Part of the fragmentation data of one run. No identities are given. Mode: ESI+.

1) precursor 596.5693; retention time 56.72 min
578.585:1.00
284.258:0.95
352.393:0.91
296.331:0.84
364.393:0.84
340.319:0.68
123.080:0.65
324.360:0.25
97.065:0.21
106.926:0.21
121.101:0.17
356.391:0.16
304.055:0.15
510.043:0.14
331.851:0.14
241.050:0.13
127.906:0.12

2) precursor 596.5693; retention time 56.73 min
578.804:1.00
272.300:0.38
579.804:0.33
538.689:0.30
540.652:0.24
561.748:0.16
577.984:0.16
549.765:0.14
520.729:0.14
560.753:0.12
534.731:0.12
536.815:0.08
482.718:0.07
533.598:0.07
498.686:0.07
440.659:0.06
524.733:0.06
370.684:0.06
564.677:0.05
288.241:0.05
566.818:0.04
543.838:0.04
398.727:0.04

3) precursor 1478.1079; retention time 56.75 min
760.849:1.00
718.921:0.23
734.881:0.12
774.878:0.11
786.925:0.10
692.839:0.09
732.803:0.05
754.875:0.04
778.184:0.04
706.864:0.03
996.019:0.03
1414.845:0.03
904.943:0.03
752.854:0.03
763.063:0.03
901.002:0.02
1434.889:0.02
753.739:0.02
922.772:0.02
874.608:0.02

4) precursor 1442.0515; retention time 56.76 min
724.810:1.00
577.753:0.98
786.858:0.94
718.751:0.86
725.783:0.76
578.737:0.74
719.728:0.53
787.901:0.39
364.381:0.28
742.856:0.24
601.691:0.22
602.785:0.21
942.181:0.17
656.899:0.13
743.883:0.13
940.876:0.11
788.838:0.11
700.717:0.09
584.698:0.07
583.690:0.07
365.214:0.07
965.995:0.05
786.075:0.04
701.575:0.04
721.628:0.03
707.757:0.03
1123.557:0.03
1188.944:0.02

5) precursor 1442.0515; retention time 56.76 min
184.073:1.00
1297.473:0.16
577.519:0.12
1260.106:0.09
1262.669:0.07
1263.594:0.07
819.046:0.07
106.923:0.07
985.596:0.06
448.755:0.06
98.127:0.06
511.130:0.06
787.845:0.06
966.341:0.06
210.997:0.06
1084.609:0.06
1046.964:0.06
412.299:0.06
357.014:0.06
102.139:0.05
907.747:0.05

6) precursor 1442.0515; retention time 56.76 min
577.710:1.00
724.732:0.82
718.750:0.50
786.882:0.40
941.120:0.22
742.849:0.20
787.870:0.18
601.780:0.14
364.389:0.12
583.800:0.05
965.130:0.05
717.595:0.04
741.908:0.04
700.867:0.03
706.805:0.03
789.000:0.02

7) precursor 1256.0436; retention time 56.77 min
760.827:1.00
1238.728:0.84
718.759:0.45
798.290:0.43
788.050:0.35
1115.260:0.33
1199.902:0.32
501.862:0.32
1141.154:0.30
1247.093:0.29
1197.138:0.26
650.848:0.24
478.465:0.22
623.436:0.21
788.976:0.20
715.374:0.19
679.773:0.18
652.547:0.18
876.235:0.18
710.932:0.17
1065.734:0.16
1226.064:0.16
1199.045:0.16
787.445:0.15
830.930:0.14
669.548:0.14
976.444:0.13
1018.885:0.13

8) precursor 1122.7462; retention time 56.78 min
1105.136:1.00
762.042:0.42
736.750:0.27
942.966:0.25
989.060:0.24
520.500:0.22
434.924:0.20
853.141:0.20
1106.142:0.20
823.139:0.17
1106.746:0.16
603.743:0.15
565.312:0.15
459.532:0.13
838.107:0.12
723.684:0.12
485.522:0.12
211.095:0.12
618.881:0.11
596.856:0.11
426.447:0.11
990.805:0.10
878.499:0.10
385.433:0.09
805.696:0.09
952.127:0.09
308.376:0.09
658.271:0.08

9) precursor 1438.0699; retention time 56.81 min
578.729:1.00
577.736:0.72
719.755:0.67
579.712:0.47
718.759:0.46
720.780:0.32
580.390:0.02

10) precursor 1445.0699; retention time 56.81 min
577.721:1.00
578.699:0.86
726.769:0.81
718.722:0.69
727.800:0.64
719.758:0.56
390.460:0.25
968.198:0.21
967.202:0.16
786.876:0.08
965.819:0.08
586.741:0.08
708.874:0.06
789.018:0.05
585.864:0.05
1304.417:0.04
728.591:0.04
745.787:0.04
579.705:0.04
942.945:0.04
720.659:0.03
744.817:0.03
724.682:0.03
580.546:0.02
944.146:0.02

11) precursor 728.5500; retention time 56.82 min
391.421:1.00
390.439:0.86
392.427:0.32
709.738:0.32
710.751:0.24
338.418:0.21
337.403:0.18
339.386:0.08
389.422:0.08
388.423:0.07

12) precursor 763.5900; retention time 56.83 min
184.162:1.00
185.156:0.34
186.137:0.24
187.136:0.03

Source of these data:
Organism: Homo sapiens
Acquired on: LTQ Orbitrap Velos
Preparation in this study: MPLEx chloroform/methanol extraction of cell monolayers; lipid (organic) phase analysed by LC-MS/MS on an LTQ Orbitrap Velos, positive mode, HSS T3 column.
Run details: treatment: mock infection; material: primary human airway epithelial cells; time: 12 h; method: lipidomics LC-MS/MS positive mode, HSS T3 column, LTQ Orbitrap Velos
Data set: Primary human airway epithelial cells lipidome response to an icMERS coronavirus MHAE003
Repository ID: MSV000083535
